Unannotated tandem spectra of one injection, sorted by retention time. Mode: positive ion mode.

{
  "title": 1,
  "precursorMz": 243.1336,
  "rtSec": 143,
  "mz_values": [75.9631,84.0450,85.0462,86.0978,87.0962,129.1018,130.1525,130.8227,132.0999,132.1180,133.1189,163.1143,165.1016,181.0879,190.8457,191.0270,197.1305,207.1444,210.0441,213.1019,215.7697,225.1274,230.0690,243.1339],
  "intensity_values": [25.5,28.6,29.8,55.9,18.0,21.7,24.2,10.6,65.2,29.8,28.0,34.2,19.3,18.0,23.6,23.6,78.3,26.7,25.5,19.9,11.8,24.8,26.7,100.0]
}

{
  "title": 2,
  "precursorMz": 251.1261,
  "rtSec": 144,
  "mz_values": [120.0790,121.0442,144.9235,163.1244,174.1252,177.0558,179.1101,190.0552,202.9082,209.8280,215.0487,216.9370,229.0143,229.0775,234.9424,238.0806,240.9123,242.1270,251.1299],
  "intensity_values": [15.8,18.4,17.5,19.3,4.4,29.0,26.8,24.6,20.2,19.3,20.6,23.2,20.6,25.0,14.5,27.2,10.1,11.0,100.0]
}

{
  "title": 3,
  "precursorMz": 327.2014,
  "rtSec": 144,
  "mz_values": [94.0877,130.1184,133.0845,136.0789,150.0220,171.1097,171.1566,171.9928,174.0255,177.1193,185.0729,196.9661,197.1252,200.1695,209.0192,219.1396,222.0877,227.1700,237.0873,239.1559,242.1425,266.1115,268.1171,285.2787,289.9469,322.8658,325.1326,327.2056],
  "intensity_values": [36.3,42.5,31.0,44.2,37.2,33.6,39.8,32.7,35.4,32.7,38.9,46.9,38.1,49.6,49.6,31.0,39.8,37.2,33.6,48.7,43.4,31.9,34.5,40.7,38.1,45.1,41.6,100.0]
}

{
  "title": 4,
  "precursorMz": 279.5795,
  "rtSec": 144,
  "mz_values": [102.0914,110.9782,123.0459,163.0076,167.0727,174.1116,179.9895,185.0806,187.0429,193.1219,194.0434,197.0387,197.9443,214.0553,214.9146,221.0723,223.0550,224.8080,232.0583,238.1880,243.1494,248.0616,250.9865,252.0463,259.0728,260.1495,268.0689,277.0809],
  "intensity_values": [51.1,39.4,42.6,58.5,50.0,48.9,55.3,100.0,43.6,39.4,50.0,55.3,38.3,51.1,50.0,48.9,44.7,51.1,44.7,46.8,47.9,45.8,47.9,42.6,50.0,39.4,84.0,48.9]
}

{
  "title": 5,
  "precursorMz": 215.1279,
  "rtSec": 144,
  "mz_values": [100.0738,111.0432,117.0558,127.0446,128.9820,140.1109,143.0691,155.1012,170.0914,171.0993,181.0932,182.0768,189.0995,196.1129,198.1710,199.1072,204.1567,208.1173],
  "intensity_values": [37.7,77.0,85.2,44.3,63.9,70.5,80.3,78.6,60.7,63.9,70.5,60.7,75.4,67.2,72.1,62.3,70.5,100.0]
}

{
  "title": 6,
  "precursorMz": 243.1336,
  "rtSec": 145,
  "mz_values": [86.0950,129.0566,132.1022,139.1121,141.0585,160.9724,167.0829,177.0584,181.1211,181.8863,182.1037,196.8935,197.1288,198.1374,198.8575,199.0735,207.1372,208.2034,220.0532,222.1440,228.1212,241.1716,243.1332],
  "intensity_values": [48.8,18.3,31.5,12.1,16.6,14.9,17.0,12.8,14.9,6.6,16.3,5.2,100.0,9.7,4.8,14.9,13.5,16.3,12.8,22.8,17.3,16.6,85.8]
}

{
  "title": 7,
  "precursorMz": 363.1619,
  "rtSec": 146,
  "mz_values": [92.1188,120.0877,130.0617,156.8855,159.1155,167.0709,207.1314,213.1454,214.1455,219.1395,233.9557,244.0651,246.1014,246.1638,249.1151,268.0845,273.8794,279.7928,281.0784,281.1317,292.1082,295.1276,297.0887,301.1545,308.0970,330.6999,361.2078,363.1630],
  "intensity_values": [26.8,24.4,31.7,28.7,25.6,29.3,24.4,26.8,31.1,32.3,35.4,45.1,26.2,25.0,23.8,30.5,31.7,31.7,24.4,28.1,25.6,32.9,25.0,29.9,28.7,28.1,26.8,100.0]
}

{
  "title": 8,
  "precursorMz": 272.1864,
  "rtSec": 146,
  "mz_values": [83.0877,115.0353,119.0329,123.1148,133.0431,138.0280,140.1415,149.0587,152.9323,156.0768,158.9570,159.0828,162.9973,165.0325,167.0288,172.0605,175.0632,190.9197,211.9883,227.0499,230.9747,234.0924,235.1648,243.1429,254.1407,256.1804,258.1802,272.1865],
  "intensity_values": [10.9,9.3,12.7,8.2,9.8,8.9,10.5,8.6,8.4,11.6,10.0,8.0,10.0,8.9,14.3,9.3,11.6,9.5,11.8,8.9,9.5,10.2,10.5,8.2,9.1,12.0,10.7,100.0]
}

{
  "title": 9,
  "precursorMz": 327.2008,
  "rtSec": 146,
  "mz_values": [83.0206,89.0579,99.0457,116.0658,123.0833,126.0689,127.0960,132.1019,133.0874,136.0741,153.0676,177.1096,187.0428,193.0471,193.1577,221.1342,225.1061,243.0871,268.2634,285.2751,287.0920,291.0823,299.8992,308.9771,312.8663,319.0779,325.1621,327.2014],
  "intensity_values": [14.8,16.1,15.1,18.6,17.9,15.1,17.5,15.5,39.5,16.5,14.8,29.9,16.8,17.5,15.1,15.5,19.2,16.8,16.5,16.8,15.5,16.5,19.9,17.2,15.8,15.5,26.8,100.0]
}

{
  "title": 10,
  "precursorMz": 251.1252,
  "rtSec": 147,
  "mz_values": [106.0414,118.0454,133.0293,143.0904,175.0738,176.0699,179.0407,180.0561,190.0523,191.0681,192.0481,193.0844,195.1169,198.9527,199.9555,207.0969,210.1102,211.1291,216.9294,229.0683,234.0285,234.1503,234.9270,238.0712,240.0362,245.9203,248.8012,251.1279],
  "intensity_values": [18.7,15.0,19.4,18.3,13.2,14.6,10.6,18.3,18.7,15.4,9.2,32.6,15.7,10.6,12.1,19.8,12.5,16.5,21.6,15.4,14.6,3.3,15.0,21.6,22.0,5.5,13.2,100.0]
}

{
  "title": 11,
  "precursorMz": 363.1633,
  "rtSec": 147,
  "mz_values": [109.0610,129.0633,149.0563,151.0418,161.0985,186.1191,189.0528,190.0989,192.9559,193.0831,201.1159,205.1182,230.1261,232.0722,233.7639,252.0208,265.0352,265.1032,284.8520,295.0966,300.8885,305.1561,306.1762,342.1134,346.2090,358.0770,361.1501,363.1641],
  "intensity_values": [20.4,24.9,27.4,22.4,21.9,24.4,19.4,19.4,24.4,24.9,24.9,21.9,20.4,20.9,26.4,25.4,19.9,25.9,22.9,24.4,21.9,41.3,20.4,21.9,23.4,20.4,19.9,100.0]
}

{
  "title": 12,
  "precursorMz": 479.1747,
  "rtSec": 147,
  "mz_values": [86.0986,103.0380,150.0340,159.0326,163.0608,177.0933,186.0807,187.0645,197.0804,214.9581,219.0717,227.0868,250.0765,251.1206,259.0758,269.1600,281.1037,289.1006,299.1179,308.0828,334.2063,350.1911,360.1047,398.2279,399.1294,431.9051,470.2168,476.2277],
  "intensity_values": [55.4,66.3,52.2,55.4,50.0,50.0,60.9,52.2,94.6,64.1,55.4,100.0,51.1,90.2,50.0,52.2,83.7,52.2,91.3,66.3,63.0,52.2,56.5,52.2,75.0,52.2,57.6,65.2]
}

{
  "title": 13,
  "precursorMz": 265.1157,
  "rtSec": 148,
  "mz_values": [105.0321,110.0749,112.1231,155.1020,161.0961,165.0530,170.0369,179.1101,197.0694,205.1012,206.0965,207.0656,207.1371,223.1042,226.0682,231.1169,235.1467,249.8157,263.0898,265.1158],
  "intensity_values": [38.0,37.0,33.3,55.6,43.5,60.2,50.0,37.0,37.0,34.3,38.0,47.2,23.1,60.2,50.9,32.4,43.5,13.0,20.4,100.0]
}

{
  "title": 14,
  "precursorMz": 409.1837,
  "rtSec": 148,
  "mz_values": [117.0278,163.1701,181.0504,181.0825,185.0950,209.0824,219.0335,242.2043,259.0983,276.1452,278.1553,286.1460,304.1751,310.1615,312.0182,349.1850,359.2449,361.1624,365.1479,366.1499,380.1028,390.2120,391.1476,391.2145,394.1546,403.1209,407.1886,409.1827],
  "intensity_values": [18.5,18.5,21.6,26.4,23.4,22.5,20.3,19.4,21.1,24.7,34.8,24.7,19.8,34.4,19.8,29.5,20.7,20.7,37.0,23.8,23.4,21.1,21.1,19.4,20.7,22.5,44.5,100.0]
}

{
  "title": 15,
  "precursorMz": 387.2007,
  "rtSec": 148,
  "mz_values": [119.0481,123.0833,123.1142,145.0432,149.0952,151.1470,171.1123,176.1307,179.9628,207.1435,208.1536,214.1426,228.1573,240.0979,254.1576,267.1734,271.0920,307.1551,309.1346,337.6806,342.2387,367.1477,367.2163,370.0688,371.3095,371.3401,385.1577,387.2044],
  "intensity_values": [41.1,48.1,41.9,46.5,39.5,41.9,34.1,36.4,38.8,45.7,39.5,42.6,35.7,43.4,46.5,35.7,31.8,40.3,36.4,38.8,35.7,31.8,33.3,34.1,43.4,52.7,100.0,34.1]
}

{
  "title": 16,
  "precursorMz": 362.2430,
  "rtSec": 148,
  "mz_values": [102.0732,102.0933,132.1016,143.1167,166.0946,167.1781,195.8734,203.0527,220.0974,223.1085,227.0771,229.1219,230.1232,232.0734,232.1188,241.9104,250.0892,263.0768,281.1317,289.0805,293.7966,295.1857,305.1562,306.1724,317.7720,338.9353,359.7276,362.2428],
  "intensity_values": [10.5,8.0,7.8,7.6,7.4,8.0,10.5,6.8,10.3,8.4,8.6,8.9,16.3,8.2,8.2,7.0,6.8,10.6,7.2,9.5,6.8,7.6,25.5,8.0,6.8,7.2,8.2,100.0]
}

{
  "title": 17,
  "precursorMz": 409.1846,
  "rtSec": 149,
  "mz_values": [124.0385,132.0906,135.1067,145.0984,183.1062,206.0396,231.1413,239.1345,247.1135,258.1454,278.1625,280.1291,289.2160,297.3083,299.1458,322.9125,323.2306,338.9905,363.1233,378.2402,391.1946,398.8042,406.8866,407.1324,407.1851,407.2274,407.2416,409.1847],
  "intensity_values": [12.2,13.1,12.2,13.1,12.8,12.8,12.0,12.0,16.6,15.2,24.5,18.1,17.5,12.2,17.8,14.9,13.1,14.0,12.8,14.6,12.5,16.3,13.1,14.3,38.2,13.7,17.5,100.0]
}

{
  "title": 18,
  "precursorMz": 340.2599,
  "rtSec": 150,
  "mz_values": [96.0836,114.0945,132.0906,133.0823,136.0771,147.0696,161.0608,164.0785,175.0977,207.1001,209.1664,225.0915,228.1605,238.1697,239.1376,246.0672,262.1939,264.1685,273.1625,273.9750,276.1554,285.0740,305.1752,322.2496,325.1752,334.1050,337.2424,340.2570],
  "intensity_values": [19.5,50.4,19.5,22.9,21.6,16.9,25.0,25.4,16.9,24.2,17.4,21.6,18.2,16.5,16.1,20.8,16.5,22.5,17.8,22.9,16.5,19.1,16.5,35.6,20.8,16.9,22.5,100.0]
}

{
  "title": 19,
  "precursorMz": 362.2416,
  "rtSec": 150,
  "mz_values": [84.0423,95.9021,120.0877,121.0420,144.0795,163.0711,181.0477,209.0796,250.1019,251.1209,263.0801,266.1569,299.0768,310.1575,319.2345,333.1711,336.7055,338.9097,339.1075,342.2094,343.2256,344.0735,352.1519,355.1178,360.2220,360.2484,362.2414],
  "intensity_values": [3.8,3.4,3.2,3.2,3.6,3.2,3.2,3.4,2.9,3.1,3.6,3.4,3.5,4.0,2.9,2.9,4.1,3.8,2.9,2.8,3.0,3.6,4.0,4.3,4.8,3.8,100.0]
}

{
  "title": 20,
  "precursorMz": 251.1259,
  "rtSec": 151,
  "mz_values": [116.1044,141.0872,145.9549,146.0943,151.0737,163.0787,172.1259,173.9651,174.0491,207.1257,212.0811,228.9661,231.0776,232.0673,234.9485,235.0948,245.1631,251.1251],
  "intensity_values": [11.2,8.5,10.2,13.2,12.2,9.2,14.5,4.2,2.0,12.7,8.2,12.7,7.0,8.0,11.0,9.2,14.5,100.0]
}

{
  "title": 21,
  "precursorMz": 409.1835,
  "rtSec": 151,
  "mz_values": [86.0931,95.0858,136.0770,183.1546,201.1227,205.1013,222.1055,224.9094,246.1513,252.1347,274.1296,278.1153,278.1723,300.1234,304.1648,322.1050,337.1326,350.7648,364.9521,379.1805,383.0165,390.1806,391.1988,399.6703,403.2208,406.6989,407.1899,409.1835],
  "intensity_values": [14.4,14.4,12.9,12.9,16.7,18.7,13.2,16.7,14.1,13.5,12.1,12.1,24.7,16.7,12.1,16.7,17.2,13.5,13.5,12.6,12.4,15.8,20.4,16.7,16.1,19.0,31.6,100.0]
}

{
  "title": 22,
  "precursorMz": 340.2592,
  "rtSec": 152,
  "mz_values": [96.0775,103.8857,151.0664,155.0649,177.1273,190.9886,194.1210,209.1656,210.1725,219.0778,220.1211,223.1086,225.0676,226.1905,227.1787,228.1844,229.1649,260.0149,271.0266,312.8772,321.1920,322.2464,322.3586,323.1161,323.2458,333.8614,336.1948,340.2599],
  "intensity_values": [21.6,23.7,23.2,23.2,27.4,24.2,22.1,44.7,23.2,30.5,25.8,27.4,29.0,42.1,41.6,21.1,26.3,21.1,23.7,30.0,24.7,100.0,22.1,30.5,42.1,40.0,29.5,98.4]
}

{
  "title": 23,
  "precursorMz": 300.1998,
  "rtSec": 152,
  "mz_values": [102.0875,115.0866,116.0723,123.0371,129.0589,137.0625,141.1298,144.0653,154.0536,162.0745,169.0813,191.0848,192.9506,193.1387,198.9557,202.1093,216.1359,238.1420,244.0403,250.1573,251.0464,253.0926,256.1297,273.1755,280.0391,282.1031,298.1662,300.1988],
  "intensity_values": [17.2,20.1,25.5,17.2,22.6,16.7,19.7,19.7,19.3,23.0,16.7,28.0,25.1,47.7,16.7,21.8,27.6,26.0,20.5,26.0,16.7,21.3,17.6,19.3,29.3,19.7,18.8,100.0]
}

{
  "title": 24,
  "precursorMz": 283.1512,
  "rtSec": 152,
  "mz_values": [85.0995,97.0704,153.0358,156.0695,160.0955,163.0788,163.0965,163.1499,164.1192,185.0355,196.0377,197.1309,209.1113,215.0663,216.0211,221.1344,224.8618,225.1064,241.1099,243.1339,251.0857,252.0874,253.0736,255.1630,265.1389,268.0813,281.1296,283.1515],
  "intensity_values": [40.9,32.8,42.3,30.7,29.9,34.3,29.2,32.8,27.7,39.4,40.1,34.3,38.7,35.8,30.7,32.1,29.2,28.5,32.1,29.2,36.5,29.9,29.2,30.7,59.9,32.8,28.5,100.0]
}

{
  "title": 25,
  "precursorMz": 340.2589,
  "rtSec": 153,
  "mz_values": [84.0843,96.0795,129.0679,129.1019,133.0478,147.1082,163.0737,181.0542,187.0838,201.0033,209.1651,211.0543,211.1670,227.1699,229.1740,279.1180,281.1219,281.2487,292.7171,311.1839,314.9211,322.2483,322.2789,323.2440,324.2469,334.1159,338.0391,340.2626],
  "intensity_values": [18.8,14.2,15.1,17.0,15.1,12.3,13.3,15.4,17.3,17.9,35.2,13.9,12.3,17.0,12.0,12.7,12.7,14.5,14.8,13.9,16.7,62.4,26.2,22.8,12.0,13.9,17.3,100.0]
}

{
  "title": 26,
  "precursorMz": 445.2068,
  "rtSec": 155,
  "mz_values": [105.0689,109.0300,110.0722,120.0791,133.0571,137.0579,159.0765,163.0586,171.0761,185.0979,186.1058,186.1710,195.0728,209.0568,209.0855,211.1266,241.0792,248.0869,259.0506,265.1421,265.1814,266.1558,291.0760,324.1217,327.2696,365.2071,404.2083,441.7240],
  "intensity_values": [17.6,17.2,21.3,17.9,14.5,16.6,16.2,14.9,17.6,18.9,16.6,15.2,16.6,19.6,14.5,15.2,15.5,16.2,14.5,100.0,18.2,36.5,21.3,17.6,17.6,16.2,17.9,15.2]
}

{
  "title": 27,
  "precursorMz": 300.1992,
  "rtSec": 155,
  "mz_values": [84.0460,86.1006,91.0549,102.0914,123.1154,125.0618,132.1044,143.0978,159.0895,162.1000,163.1246,191.1042,193.1378,197.1059,202.1057,213.1224,216.1256,218.1017,222.1858,226.1133,228.0914,231.0839,234.1781,250.1620,265.1458,281.0920,285.1077,300.1985],
  "intensity_values": [16.9,11.5,16.9,12.3,13.4,15.6,14.7,16.9,12.3,15.8,16.6,13.7,60.6,14.2,37.8,11.8,20.6,12.6,13.4,13.4,13.1,11.8,18.2,16.6,11.8,13.1,14.2,100.0]
}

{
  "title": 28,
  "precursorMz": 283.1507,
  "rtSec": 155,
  "mz_values": [88.0511,91.0549,100.0778,110.0730,111.0789,121.0181,137.0859,145.0649,162.0341,164.0302,167.1037,182.8615,186.1384,197.0640,199.0737,205.1385,217.1159,229.2162,233.0715,248.2404,251.0857,259.0538,263.0900,263.1545,265.1442,268.0847,281.1302,283.1529],
  "intensity_values": [15.0,24.4,14.0,17.9,15.0,13.4,17.9,13.4,16.0,22.2,17.9,12.4,20.8,11.1,16.9,11.1,11.1,18.2,12.7,11.4,61.6,20.8,19.2,13.0,21.8,15.6,25.1,100.0]
}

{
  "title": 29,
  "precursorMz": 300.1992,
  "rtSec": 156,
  "mz_values": [99.0400,102.0895,103.0901,112.0727,114.0946,115.0355,123.1171,124.0452,128.1026,165.1023,193.1398,198.0201,202.1087,227.1341,231.1747,239.0885,244.0872,250.1557,255.0616,256.1013,258.2510,263.1095,268.7072,272.2431,278.0891,282.0132,294.8616,300.1976],
  "intensity_values": [24.4,17.1,19.7,20.5,28.2,17.9,18.8,23.1,18.4,20.9,19.7,20.1,22.2,18.4,17.1,21.4,23.9,23.1,20.1,30.3,22.2,21.4,23.9,25.2,18.4,17.9,17.1,100.0]
}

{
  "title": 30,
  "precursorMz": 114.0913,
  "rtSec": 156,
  "mz_values": [86.0582,103.0079,114.0914],
  "intensity_values": [12.1,13.0,100.0]
}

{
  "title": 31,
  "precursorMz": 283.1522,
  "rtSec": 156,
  "mz_values": [81.0734,89.0562,95.0879,123.0438,123.0857,129.0997,145.0482,155.9704,157.1375,163.9742,189.1189,190.1267,211.9946,225.1156,228.0525,232.0919,234.1447,240.1415,243.1590,247.1266,251.0867,252.7481,260.0994,262.0782,265.1430,274.1267,281.1401,283.1495],
  "intensity_values": [35.9,31.4,32.1,25.0,30.1,29.5,34.0,39.1,31.4,32.7,29.5,30.1,34.0,25.6,34.6,26.3,30.8,29.5,33.3,28.9,38.5,37.2,28.2,32.1,46.8,33.3,54.5,100.0]
}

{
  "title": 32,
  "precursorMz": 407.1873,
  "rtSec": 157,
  "mz_values": [158.1663,175.1110,179.0757,220.1155,227.0774,233.0868,249.0653,267.1511,274.1168,277.2076,278.1615,287.0454,295.1451,297.7854,311.1316,313.0591,313.7048,316.1154,333.1135,337.1440,340.1599,345.1300,349.1811,350.1844,388.2232,389.1682,401.1274,407.1884],
  "intensity_values": [15.2,10.9,17.0,18.8,18.5,14.4,10.9,11.4,12.0,11.7,19.9,12.6,11.1,19.1,11.4,17.0,14.7,12.6,12.3,12.9,12.6,12.0,27.9,12.6,12.6,12.0,11.1,100.0]
}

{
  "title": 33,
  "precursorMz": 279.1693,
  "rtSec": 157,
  "mz_values": [86.0952,113.0539,117.1312,120.0770,123.0813,124.0829,166.0872,168.1363,173.0798,175.9674,178.2012,192.0595,198.0593,213.9188,232.1115,233.1111,237.0080,237.1091,239.0978,240.1230,246.0861,254.1571,254.9441,255.0139,259.9574,277.1281,277.1778,279.1725],
  "intensity_values": [29.0,27.1,29.0,24.7,23.5,17.3,24.1,23.5,22.2,16.7,16.7,21.0,35.8,21.6,29.0,20.4,21.6,22.2,16.7,31.5,23.5,21.6,21.0,29.0,27.8,22.8,23.5,100.0]
}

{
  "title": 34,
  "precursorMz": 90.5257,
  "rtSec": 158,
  "mz_values": [79.0169,79.8406,88.0221,90.5243],
  "intensity_values": [100.0,11.9,92.7,41.3]
}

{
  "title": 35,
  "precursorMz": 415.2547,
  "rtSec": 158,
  "mz_values": [89.0611,112.9059,123.1188,133.0852,133.9096,143.0930,185.0816,186.0868,194.1128,201.1275,202.1076,215.0343,216.1228,221.0784,241.0977,265.1684,284.1782,339.2067,343.6608,348.2182,355.1455,401.1511,403.1892,405.9335,411.9826,413.2633,413.6556,415.2592],
  "intensity_values": [48.6,49.3,37.1,100.0,42.1,36.4,43.6,33.6,41.4,37.1,34.3,33.6,85.0,42.8,36.4,45.0,37.9,35.7,41.4,41.4,44.3,37.1,40.0,34.3,36.4,48.6,35.0,55.7]
}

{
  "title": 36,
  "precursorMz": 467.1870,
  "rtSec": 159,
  "mz_values": [86.1060,128.0779,166.0869,182.0419,189.1268,191.0930,267.0694,269.7511,277.7505,281.1418,297.1367,326.0140,331.0544,332.1844,336.0781,337.0961,353.0706,371.2022,387.0675,388.6852,423.6701,431.6905,433.7053,443.2255,449.2039,465.1967,465.3005,467.1884],
  "intensity_values": [14.8,14.8,19.2,14.5,20.2,15.8,16.2,18.5,14.8,15.8,15.8,15.8,15.1,14.1,14.1,15.8,14.5,15.1,15.5,19.5,16.5,15.5,15.5,14.5,14.1,20.5,17.8,100.0]
}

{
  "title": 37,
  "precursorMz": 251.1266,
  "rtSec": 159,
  "mz_values": [79.0517,98.9765,107.0505,108.0498,117.9977,122.0573,143.0643,155.0723,162.0846,176.0991,186.0378,188.0970,193.1164,196.0349,203.0273,206.0833,207.1000,209.0365,211.0657,211.9856,214.1106,226.0054,228.1183,234.0318,234.9363,240.1041,248.9457,251.1278],
  "intensity_values": [41.6,46.0,44.3,46.9,37.2,38.1,35.4,42.5,44.3,42.5,48.7,52.2,44.3,35.4,38.9,74.3,43.4,49.6,32.7,38.1,42.5,35.4,45.1,32.7,38.9,42.5,42.5,100.0]
}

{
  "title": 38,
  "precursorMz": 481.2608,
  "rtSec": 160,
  "mz_values": [137.0626,141.0282,143.0787,145.0625,151.0396,159.0579,191.1068,219.0190,225.1213,265.1618,267.1521,268.1497,297.1711,303.0840,304.7792,329.7170,331.0763,347.1018,355.1104,365.1423,368.1432,378.1202,379.1187,389.8312,463.3422,479.2494,479.4528,481.2608],
  "intensity_values": [6.6,6.9,7.0,6.2,7.3,7.8,8.5,6.6,6.1,7.8,6.3,6.8,5.9,6.1,6.8,7.0,7.3,6.9,6.2,5.9,7.0,6.8,8.8,5.9,6.3,6.9,10.1,100.0]
}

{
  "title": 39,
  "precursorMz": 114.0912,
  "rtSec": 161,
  "mz_values": [75.0161,81.0053,90.9467,95.0103,114.0910],
  "intensity_values": [3.8,4.6,6.0,8.7,100.0]
}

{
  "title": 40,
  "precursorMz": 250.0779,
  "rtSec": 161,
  "mz_values": [88.0772,95.0704,107.0598,111.0789,121.0443,145.0601,152.0238,154.0363,155.0203,163.0102,167.1062,178.0895,185.1113,193.0643,206.0795,207.1058,207.9854,209.0739,213.1096,218.0105,218.0487,227.0322,229.0866,231.1257,232.0850,233.1352,234.9577,250.0798],
  "intensity_values": [50.6,58.2,54.4,51.9,64.6,58.2,68.4,51.9,51.9,62.0,60.8,50.6,75.9,60.8,70.9,53.2,64.6,59.5,89.9,60.8,83.5,51.9,53.2,100.0,87.3,64.6,70.9,67.1]
}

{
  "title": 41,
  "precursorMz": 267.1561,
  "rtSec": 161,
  "mz_values": [95.0839,109.0674,121.0290,139.0723,170.0733,182.1628,184.0413,185.1059,191.0683,191.0986,193.0446,202.1045,207.0514,209.0768,209.1142,219.0808,224.9543,231.1382,232.1311,233.1291,249.0431,249.1085,250.0705,250.1083,251.1221,251.2104,259.1017,267.1555],
  "intensity_values": [23.7,28.4,34.3,24.3,34.3,11.2,19.5,22.5,24.9,30.2,18.3,21.3,29.0,24.3,34.9,27.2,10.7,25.4,23.1,21.3,20.1,21.9,31.4,23.7,18.9,20.7,19.5,100.0]
}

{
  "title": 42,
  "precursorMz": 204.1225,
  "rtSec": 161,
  "mz_values": [86.0947,90.9543,93.0681,102.0592,115.0760,132.0998,158.1171,159.1219,160.1157,160.1534,162.0011,163.0534,165.0173,168.9676,174.0938,178.1240,179.9736,185.0193,186.1127,188.0453,194.0656,202.0056],
  "intensity_values": [34.0,30.1,21.8,31.4,21.8,26.3,100.0,23.7,25.0,12.2,33.3,24.4,14.7,12.2,23.7,21.8,21.8,26.9,32.1,26.9,41.7,30.8]
}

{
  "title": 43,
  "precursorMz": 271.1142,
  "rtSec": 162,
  "mz_values": [79.0782,81.9334,82.9066,149.0176,149.0419,169.0865,177.0559,181.0558,184.0565,186.0867,190.0991,193.0584,195.1199,196.0795,211.0716,211.1409,215.1042,219.1102,226.0862,229.1589,237.0262,243.0409,247.0447,250.0810,250.1145,262.1262,264.1297,271.1161],
  "intensity_values": [22.2,17.7,20.3,17.3,24.1,16.2,17.3,21.8,21.8,18.0,16.9,21.8,19.2,21.8,25.9,16.2,19.9,20.3,20.7,21.8,17.3,22.2,18.0,43.2,24.4,15.8,16.2,100.0]
}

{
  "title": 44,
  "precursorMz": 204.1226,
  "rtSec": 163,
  "mz_values": [85.9529,86.0913,107.8825,119.0200,123.1099,132.0998,157.0900,158.1180,159.1208,160.0402,173.0300,183.0847,186.0840,186.1030,186.1329,204.1211],
  "intensity_values": [17.2,14.6,10.9,22.9,12.9,13.2,11.9,100.0,15.9,15.2,18.9,19.5,14.9,13.2,13.6,37.1]
}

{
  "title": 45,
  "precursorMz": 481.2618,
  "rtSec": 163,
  "mz_values": [86.0968,102.0732,170.0421,211.0628,226.0981,239.1466,241.1065,253.1020,265.0898,267.1539,271.0920,271.1477,280.0989,283.9969,323.9960,336.2567,361.0944,365.8797,378.1819,391.1082,406.9355,468.2224,469.4928,478.4668,479.2134,479.2457,479.3190,481.2623],
  "intensity_values": [4.0,4.2,4.2,4.8,4.3,3.9,4.2,4.5,7.1,4.3,3.9,4.2,4.1,3.9,4.0,4.0,4.5,4.1,4.0,4.2,4.1,4.0,4.2,4.4,5.1,4.8,5.7,100.0]
}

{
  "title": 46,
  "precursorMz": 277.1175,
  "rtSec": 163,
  "mz_values": [86.0949,120.0795,127.8573,140.1462,145.0528,162.9771,165.0530,166.0861,170.0499,171.1331,172.1271,175.0870,184.9164,191.1067,202.1072,207.2087,215.0574,216.1292,218.1896,221.0781,221.1047,231.1121,232.0673,233.1610,236.9464,259.0599,259.1079,277.1174],
  "intensity_values": [21.7,100.0,25.8,22.2,23.7,31.8,20.2,55.0,28.8,29.8,30.8,21.7,27.3,24.2,19.7,23.2,20.7,30.3,23.7,23.2,25.2,28.8,30.3,27.8,20.7,28.8,22.2,47.0]
}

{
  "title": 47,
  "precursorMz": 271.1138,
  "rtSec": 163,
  "mz_values": [88.8722,95.0548,99.0537,122.8606,139.0769,152.0580,163.0558,163.1092,167.1035,207.0284,207.1057,214.1396,225.1749,231.0413,234.1169,235.0704,241.1098,247.0357,250.0861,251.1598,252.1252,252.1789,253.1241,264.0002,265.0436,266.3094,269.1112,271.1168],
  "intensity_values": [19.9,28.0,17.7,26.9,17.2,18.8,19.9,27.4,21.5,26.9,21.0,26.3,23.1,19.9,19.9,17.7,22.6,24.7,26.3,30.1,25.8,36.5,16.7,23.7,22.0,21.5,18.3,100.0]
}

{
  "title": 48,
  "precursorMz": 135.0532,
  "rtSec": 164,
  "mz_values": [114.0541,124.9149,135.0514],
  "intensity_values": [19.3,9.3,100.0]
}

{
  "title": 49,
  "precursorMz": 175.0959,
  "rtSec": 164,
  "mz_values": [84.0842,111.0796,112.0809,112.9057,124.0340,135.0696,137.8669,139.0066,140.0779,150.0146,157.0450,157.0860,157.1223,158.0883,175.0975],
  "intensity_values": [16.1,40.5,13.5,16.4,17.5,19.3,22.3,12.8,17.9,9.9,11.3,100.0,19.0,59.1,85.7]
}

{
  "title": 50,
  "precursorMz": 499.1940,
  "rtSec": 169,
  "mz_values": [133.0846,171.1124,185.0816,228.0703,255.1154,257.1355,259.0985,267.0144,280.0958,298.0529,333.2040,336.1380,337.1401,340.2550,372.1112,373.1670,390.7389,398.1451,410.1720,415.1536,478.1299,480.5641,488.6859,496.1815,496.2401,496.6939,497.2414,499.1952],
  "intensity_values": [3.1,2.7,4.2,3.4,3.7,2.7,3.5,2.7,2.7,2.6,3.2,2.7,7.2,2.9,4.2,3.4,3.1,2.6,3.4,2.7,3.6,3.6,3.0,4.7,3.1,2.7,4.7,100.0]
}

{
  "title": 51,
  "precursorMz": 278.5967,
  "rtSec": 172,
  "mz_values": [82.0288,113.0622,134.0430,143.0002,152.0606,165.1068,169.0503,170.9069,174.1016,177.8003,199.0759,205.0843,211.0740,212.0783,213.9215,214.0845,215.0517,219.1022,220.0179,223.0789,250.0896,258.2125,259.0963,261.1064,263.1286,267.0913,269.0802,272.0525],
  "intensity_values": [41.1,30.1,31.5,28.8,41.1,34.9,33.6,28.1,33.6,31.5,40.4,29.4,41.8,30.8,32.9,31.5,32.9,34.3,29.4,35.6,33.6,37.0,35.6,31.5,31.5,100.0,30.8,40.4]
}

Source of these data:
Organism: Homo sapiens
Instrument: maXis
Study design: Skin molecules were sampled by swabbing the hands of volunteers and their mobile phones to test whether traces of a person can be detected on objects. Runs cover several hand samples per volunteer plus one phone sample.
Clinical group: healthy
Material: hand skin swab
Extract: ethanol-water (1:1)
Method: C18 reverse phase, ESI positive, maXis
Dataset: Trace detection of skin molecules on objects Volunteers 1-11 MS/MS Data
Tags: proteomics
